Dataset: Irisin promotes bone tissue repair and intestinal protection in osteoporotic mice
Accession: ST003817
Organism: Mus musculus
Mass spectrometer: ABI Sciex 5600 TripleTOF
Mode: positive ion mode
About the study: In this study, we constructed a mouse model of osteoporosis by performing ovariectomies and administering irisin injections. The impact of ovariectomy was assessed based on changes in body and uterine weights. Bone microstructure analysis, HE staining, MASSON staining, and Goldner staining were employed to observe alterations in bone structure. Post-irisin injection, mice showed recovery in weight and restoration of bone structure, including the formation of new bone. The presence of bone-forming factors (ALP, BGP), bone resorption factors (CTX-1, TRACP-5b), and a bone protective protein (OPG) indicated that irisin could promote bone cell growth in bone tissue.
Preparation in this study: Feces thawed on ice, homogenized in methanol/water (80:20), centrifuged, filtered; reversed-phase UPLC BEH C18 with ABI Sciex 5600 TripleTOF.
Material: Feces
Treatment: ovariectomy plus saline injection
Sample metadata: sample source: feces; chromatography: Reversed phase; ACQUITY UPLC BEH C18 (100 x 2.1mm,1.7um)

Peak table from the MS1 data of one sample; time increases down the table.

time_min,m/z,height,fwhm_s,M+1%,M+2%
1.43,133.0995,6.7e6,13,-,-
1.43,562.2359,1.4e6,7,-,-
1.43,294.1327,1.2e6,17,-,-
1.43,86.1014,1.2e6,7,-,-
1.43,288.1920,1.1e6,4,-,-
1.43,254.1025,1.0e6,8,-,-
1.43,113.0964,1.0e6,23,-,-
1.44,86.0997,4.6e6,6,-,-
1.44,237.1348,3.9e6,7,-,-
1.44,254.1612,3.6e6,7,-,-
1.44,86.0947,3.6e6,4,-,-
1.44,198.1237,3.0e6,8,-,-
1.44,312.1555,2.5e6,10,-,-
1.44,296.1971,1.4e6,9,-,-
1.44,332.1107,1.3e6,11,-,-
1.44,316.1373,1.3e6,11,-,-
1.44,103.0394,1.2e6,26,-,-
1.44,192.1020,1.1e6,5,-,-
1.44,320.1453,1.0e6,6,-,-
1.44,203.1796,9.8e5,19,-,-
1.45,217.1549,8.0e6,9,13,-
1.45,279.1595,3.0e6,35,-,-
1.45,238.1075,2.8e6,8,-,-
1.45,86.1006,1.7e6,7,-,-
1.45,224.0919,9.8e5,25,-,-
1.45,317.1531,9.7e5,6,-,-
1.46,201.1236,7.4e6,13,9,-
1.46,255.1706,4.5e6,7,-,-
1.46,190.1439,4.2e6,11,-,-
1.46,230.1390,4.0e6,19,-,-
1.46,191.1109,3.5e6,18,-,-
1.46,457.2111,3.3e6,13,-,-
1.46,220.1182,3.2e6,11,-,-
1.46,438.1974,1.7e6,13,-,-
1.46,504.1953,1.2e6,11,-,-
1.46,242.1501,1.1e6,9,-,-
1.47,258.1339,3.5e6,16,-,-
1.47,270.1450,2.8e6,17,-,-
1.47,210.1125,1.9e6,8,-,-
1.47,267.0979,1.6e6,9,-,-
1.47,259.0751,1.5e6,13,-,-
1.47,262.1482,1.4e6,9,-,-
1.47,217.1006,1.4e6,5,-,-
1.47,415.1462,1.3e6,4,-,-
1.48,160.0969,5.0e6,6,-,-
1.48,132.1061,3.9e6,5,-,-
1.48,82.0738,2.3e6,43,-,-
1.48,260.1246,1.2e6,9,-,-
1.48,91.0395,1.1e6,37,-,-
1.49,297.1632,1.3e6,19,-,-
1.49,256.1659,1.2e6,13,-,-
1.49,245.2055,9.9e5,5,-,-
1.51,703.7707,1.8e6,5,-,-
1.52,237.0872,2.5e6,13,-,-
1.52,193.1086,1.1e6,7,-,-
1.53,244.2022,8.7e6,7,-,-
1.53,332.1819,3.4e6,16,-,-
1.53,256.1182,1.7e6,7,-,-
1.53,174.0550,1.3e6,5,-,-
1.53,135.0302,1.1e6,5,-,-
1.53,254.1868,1.1e6,10,-,-
1.53,282.1199,1.0e6,3,-,-
1.53,145.1052,9.8e5,14,-,-
1.54,153.0539,3.9e6,6,-,-
1.54,160.1081,3.0e6,7,-,-
1.54,277.0933,2.8e6,7,-,-
1.54,143.0339,2.5e6,55,-,-
1.54,271.1293,2.3e6,28,-,-
1.54,284.1720,2.0e6,9,-,-
1.54,153.0657,1.5e6,11,-,-
1.54,344.1818,1.3e6,13,-,-
1.54,187.1554,1.0e6,4,-,-
1.54,210.1602,9.8e5,5,-,-
1.55,520.1902,1.1e7,5,24,-
1.55,218.1390,9.3e6,14,11,-
1.55,546.2409,8.0e6,9,25,-
1.55,224.1284,2.8e6,17,-,-
1.55,291.0493,2.6e6,7,-,-
1.55,292.1031,2.2e6,9,-,-
1.55,88.0399,1.7e6,20,-,-
1.55,275.0755,1.7e6,7,-,-
1.55,278.1062,1.7e6,14,-,-
1.55,275.1603,1.5e6,13,-,-
1.55,516.2307,1.3e6,6,-,-
1.55,379.2077,1.2e6,15,-,-
1.56,375.2129,5.2e6,7,18,-
1.56,296.1167,3.2e6,14,-,-
1.56,258.1240,1.5e6,5,-,-
1.56,261.0609,1.2e6,11,-,-
1.56,410.1672,1.2e6,7,-,-
1.56,161.0962,9.7e5,21,-,-
1.57,369.1409,3.6e6,5,-,-
1.57,182.9854,2.4e6,24,-,-
1.57,123.1171,1.3e6,47,-,-
1.57,84.9603,1.1e6,11,-,-
1.57,274.1765,1.1e6,14,-,-
1.57,97.1017,1.0e6,35,-,-
1.57,275.2234,9.8e5,5,-,-
1.57,290.1713,9.7e5,17,-,-
1.58,139.1230,2.7e6,9,-,-
